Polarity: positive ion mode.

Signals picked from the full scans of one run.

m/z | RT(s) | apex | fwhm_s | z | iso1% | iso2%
747.556 | 1024 | 2.0e1 | 5 | - | - | -
484.391 | 1024 | 2.3e1 | 5 | - | - | -
707.488 | 1024 | 1.8e1 | 8 | - | - | -
549.496 | 1025 | 4.3e1 | 4 | - | - | -
546.478 | 1025 | 2.9e1 | 5 | - | - | -
527.422 | 1025 | 1.9e1 | 4 | - | - | -
685.610 | 1025 | 1.8e1 | 3 | - | - | -
554.558 | 1025 | 4.9e1 | 4 | - | - | -
615.544 | 1025 | 4.2e1 | 3 | - | - | -
661.640 | 1025 | 3.2e1 | 8 | - | - | -
523.510 | 1025 | 2.6e1 | 4 | - | - | -
732.720 | 1025 | 2.4e1 | 6 | - | - | -
327.260 | 1025 | 1.4e1 | 5 | - | - | -
149.932 | 1025 | 1.0e1 | 5 | - | - | -
893.486 | 1026 | 5.5e1 | 6 | - | - | -
567.564 | 1026 | 4.2e1 | 5 | - | - | -
853.449 | 1026 | 3.8e1 | 5 | - | - | -
535.479 | 1026 | 3.7e1 | 4 | - | - | -
533.468 | 1026 | 2.9e1 | 8 | - | - | -
686.645 | 1026 | 4.4e1 | 7 | - | - | -
670.622 | 1026 | 3.9e1 | 15 | - | - | -
385.294 | 1026 | 3.8e1 | 5 | - | - | -
102.128 | 1026 | 3.4e1 | 38 | - | - | -
561.518 | 1026 | 3.3e1 | 4 | - | - | -
702.553 | 1026 | 2.8e1 | 10 | - | - | -
626.651 | 1026 | 2.6e1 | 6 | - | - | -
734.746 | 1026 | 2.2e1 | 4 | - | - | -
542.568 | 1026 | 2.2e1 | 4 | - | - | -
915.449 | 1026 | 1.6e1 | 4 | - | - | -
536.511 | 1027 | 5.4e1 | 10 | - | - | -
565.543 | 1027 | 5.4e1 | 8 | - | - | -
581.578 | 1027 | 4.9e1 | 8 | - | - | -
526.525 | 1027 | 4.7e1 | 3 | - | - | -
534.492 | 1027 | 4.7e1 | 11 | - | - | -
563.517 | 1027 | 4.5e1 | 9 | - | - | -
647.627 | 1027 | 3.8e1 | 5 | - | - | -
639.647 | 1027 | 3.2e1 | 4 | - | - | -
491.411 | 1027 | 2.3e1 | 3 | - | - | -
529.419 | 1027 | 2.1e1 | 5 | - | - | -
763.511 | 1027 | 2.0e1 | 4 | - | - | -
854.436 | 1027 | 1.8e1 | 3 | - | - | -
718.584 | 1027 | 1.8e1 | 6 | - | - | -
740.686 | 1027 | 1.6e1 | 5 | - | - | -
630.590 | 1027 | 5.4e1 | 8 | - | - | -
700.667 | 1027 | 4.1e1 | 7 | - | - | -
468.430 | 1027 | 2.9e1 | 5 | - | - | -
553.545 | 1028 | 5.2e1 | 9 | - | - | -
577.539 | 1028 | 5.0e1 | 7 | - | - | -
617.572 | 1028 | 5.0e1 | 9 | - | - | -
487.361 | 1028 | 4.4e1 | 5 | - | - | -
537.508 | 1028 | 3.6e1 | 5 | - | - | -
532.467 | 1028 | 3.4e1 | 3 | - | - | -
273.168 | 1028 | 2.4e1 | 4 | - | - | -
410.352 | 1028 | 1.9e1 | 5 | - | - | -
603.550 | 1028 | 5.4e1 | 11 | - | - | -
672.640 | 1028 | 4.0e1 | 12 | - | - | -
429.317 | 1028 | 3.5e1 | 25 | - | - | -
507.451 | 1028 | 2.6e1 | 7 | - | - | -
393.308 | 1028 | 2.0e1 | 4 | - | - | -
649.458 | 1028 | 1.6e1 | 6 | - | - | -
600.531 | 1029 | 4.2e1 | 3 | - | - | -
955.601 | 1029 | 3.6e1 | 4 | - | - | -
494.459 | 1029 | 3.1e1 | 12 | - | - | -
549.508 | 1029 | 3.0e1 | 4 | - | - | -
496.485 | 1029 | 2.5e1 | 2 | - | - | -
569.567 | 1029 | 2.5e1 | 5 | - | - | -
542.559 | 1029 | 2.4e1 | 4 | - | - | -
588.536 | 1029 | 5.0e1 | 5 | - | - | -
686.656 | 1029 | 4.5e1 | 3 | - | - | -
547.488 | 1029 | 3.7e1 | 5 | - | - | -
575.518 | 1029 | 3.4e1 | 4 | - | - | -
853.428 | 1029 | 2.6e1 | 2 | - | - | -
742.705 | 1029 | 2.4e1 | 5 | - | - | -
485.377 | 1029 | 2.2e1 | 4 | - | - | -
612.641 | 1029 | 2.2e1 | 7 | - | - | -
591.393 | 1029 | 1.3e1 | 5 | - | - | -
601.536 | 1030 | 4.4e1 | 3 | - | - | -
401.292 | 1030 | 4.3e1 | 4 | - | - | -
445.323 | 1030 | 4.1e1 | 5 | - | - | -
627.552 | 1030 | 3.0e1 | 5 | - | - | -
640.550 | 1030 | 2.7e1 | 3 | - | - | -
569.444 | 1030 | 2.2e1 | 5 | - | - | -
577.546 | 1030 | 5.1e1 | 3 | - | - | -
413.274 | 1030 | 4.9e1 | 10 | - | - | -
546.493 | 1030 | 4.2e1 | 16 | - | - | -
637.639 | 1030 | 3.5e1 | 4 | - | - | -
265.967 | 1030 | 2.3e1 | 5 | - | - | -
519.457 | 1030 | 2.3e1 | 4 | - | - | -
491.418 | 1030 | 1.7e1 | 6 | - | - | -
746.576 | 1030 | 1.5e1 | 3 | - | - | -
633.609 | 1031 | 4.8e1 | 4 | - | - | -
473.341 | 1031 | 2.4e1 | 8 | - | - | -
724.667 | 1031 | 2.0e1 | 4 | - | - | -
111.019 | 1031 | 1.0e1 | 5 | - | - | -
619.588 | 1031 | 5.5e1 | 5 | - | - | -
569.598 | 1031 | 2.8e1 | 6 | - | - | -
341.271 | 1031 | 2.4e1 | 7 | - | - | -
653.677 | 1031 | 2.4e1 | 4 | - | - | -
486.491 | 1031 | 1.3e1 | 5 | - | - | -
562.525 | 1032 | 5.4e1 | 5 | - | - | -
534.492 | 1032 | 4.5e1 | 4 | - | - | -
559.487 | 1032 | 3.5e1 | 16 | - | - | -
422.354 | 1032 | 2.3e1 | 6 | - | - | -
102.088 | 1032 | 2.3e1 | 10 | - | - | -
675.676 | 1032 | 2.3e1 | 3 | - | - | -
565.542 | 1033 | 5.1e1 | 7 | - | - | -
600.522 | 1033 | 4.7e1 | 3 | - | - | -
419.313 | 1033 | 4.4e1 | 8 | - | - | -
647.628 | 1033 | 4.1e1 | 10 | - | - | -
146.982 | 1033 | 3.8e1 | 6 | - | - | -
511.500 | 1033 | 2.6e1 | 5 | - | - | -
625.524 | 1033 | 2.2e1 | 7 | - | - | -
331.211 | 1033 | 1.9e1 | 11 | - | - | -
707.487 | 1033 | 1.9e1 | 4 | - | - | -
124.091 | 1033 | 1.3e1 | 4 | - | - | -
553.550 | 1033 | 5.0e1 | 5 | - | - | -
510.489 | 1033 | 3.7e1 | 15 | - | - | -
726.675 | 1033 | 2.3e1 | 4 | - | - | -
853.449 | 1033 | 1.8e1 | 3 | - | - | -
476.418 | 1033 | 1.4e1 | 5 | - | - | -
441.300 | 1034 | 4.7e1 | 14 | - | - | -
617.579 | 1034 | 4.6e1 | 3 | - | - | -
401.285 | 1034 | 3.9e1 | 6 | - | - | -
645.605 | 1034 | 3.9e1 | 8 | - | - | -
684.637 | 1034 | 3.7e1 | 5 | - | - | -
679.663 | 1034 | 3.7e1 | 5 | - | - | -
570.457 | 1034 | 2.9e1 | 4 | - | - | -
112.087 | 1034 | 2.6e1 | 11 | - | - | -
544.482 | 1034 | 2.4e1 | 4 | - | - | -
497.474 | 1034 | 2.2e1 | 6 | - | - | -
575.412 | 1034 | 2.2e1 | 16 | - | - | -
492.449 | 1034 | 1.8e1 | 7 | - | - | -
487.354 | 1034 | 5.0e1 | 7 | - | - | -
551.524 | 1034 | 4.6e1 | 9 | - | - | -
574.532 | 1034 | 4.3e1 | 6 | - | - | -
651.656 | 1034 | 3.7e1 | 4 | - | - | -
703.664 | 1034 | 3.6e1 | 4 | - | - | -
583.592 | 1034 | 2.9e1 | 5 | - | - | -
625.646 | 1034 | 2.7e1 | 5 | - | - | -
795.534 | 1034 | 2.5e1 | 6 | - | - | -
509.479 | 1034 | 1.9e1 | 5 | - | - | -
571.601 | 1034 | 1.8e1 | 5 | - | - | -
619.577 | 1035 | 5.3e1 | 4 | - | - | -
524.514 | 1035 | 5.0e1 | 3 | - | - | -
692.684 | 1035 | 4.9e1 | 5 | - | - | -
629.558 | 1035 | 4.7e1 | 21 | - | - | -
628.565 | 1035 | 4.6e1 | 11 | - | - | -
399.310 | 1035 | 4.6e1 | 6 | - | - | -
637.620 | 1035 | 4.1e1 | 4 | - | - | -
313.236 | 1035 | 2.9e1 | 5 | - | - | -
226.954 | 1035 | 2.4e1 | 13 | - | - | -
440.364 | 1035 | 1.8e1 | 6 | - | - | -
385.288 | 1035 | 3.2e1 | 5 | - | - | -
668.616 | 1035 | 3.2e1 | 5 | - | - | -
933.499 | 1035 | 1.9e1 | 6 | - | - | -
515.413 | 1035 | 1.6e1 | 3 | - | - | -
686.657 | 1036 | 4.3e1 | 4 | - | - | -
545.460 | 1036 | 2.2e1 | 6 | - | - | -
518.451 | 1036 | 2.1e1 | 10 | - | - | -
727.657 | 1036 | 1.9e1 | 4 | - | - | -
393.298 | 1036 | 1.8e1 | 5 | - | - | -
717.694 | 1036 | 1.8e1 | 6 | - | - | -
503.422 | 1036 | 1.8e1 | 3 | - | - | -
540.536 | 1036 | 5.3e1 | 5 | - | - | -
623.620 | 1036 | 4.4e1 | 4 | - | - | -
677.663 | 1036 | 4.2e1 | 6 | - | - | -
659.617 | 1036 | 3.3e1 | 4 | - | - | -
570.593 | 1036 | 3.0e1 | 5 | - | - | -
415.298 | 1036 | 2.6e1 | 8 | - | - | -
685.648 | 1036 | 1.4e1 | 6 | - | - | -
607.580 | 1037 | 5.3e1 | 6 | - | - | -
536.509 | 1037 | 5.2e1 | 6 | - | - | -
699.636 | 1037 | 2.4e1 | 8 | - | - | -
446.311 | 1037 | 2.1e1 | 5 | - | - | -
265.964 | 1037 | 2.0e1 | 3 | - | - | -
672.627 | 1037 | 4.4e1 | 3 | - | - | -
445.315 | 1037 | 3.8e1 | 7 | - | - | -
421.332 | 1037 | 3.0e1 | 5 | - | - | -
558.497 | 1037 | 2.7e1 | 6 | - | - | -
541.555 | 1037 | 1.8e1 | 4 | - | - | -
259.153 | 1037 | 1.3e1 | 4 | - | - | -
793.536 | 1037 | 1.2e1 | 2 | - | - | -
602.564 | 1038 | 5.2e1 | 12 | - | - | -
401.294 | 1038 | 4.3e1 | 6 | - | - | -
640.573 | 1038 | 3.4e1 | 4 | - | - | -
539.532 | 1038 | 3.2e1 | 4 | - | - | -
666.700 | 1038 | 3.1e1 | 2 | - | - | -
532.477 | 1038 | 2.9e1 | 4 | - | - | -
621.400 | 1038 | 2.2e1 | 4 | - | - | -
613.534 | 1038 | 4.0e1 | 4 | - | - | -
690.697 | 1038 | 3.4e1 | 3 | - | - | -
661.650 | 1038 | 3.1e1 | 5 | - | - | -
570.459 | 1038 | 3.0e1 | 3 | - | - | -
698.636 | 1038 | 2.7e1 | 5 | - | - | -
715.657 | 1038 | 1.9e1 | 7 | - | - | -
581.579 | 1039 | 5.1e1 | 7 | - | - | -
630.594 | 1039 | 4.8e1 | 5 | - | - | -
652.668 | 1039 | 4.4e1 | 3 | - | - | -
487.357 | 1039 | 4.2e1 | 6 | - | - | -
732.498 | 1039 | 1.5e1 | 5 | - | - | -
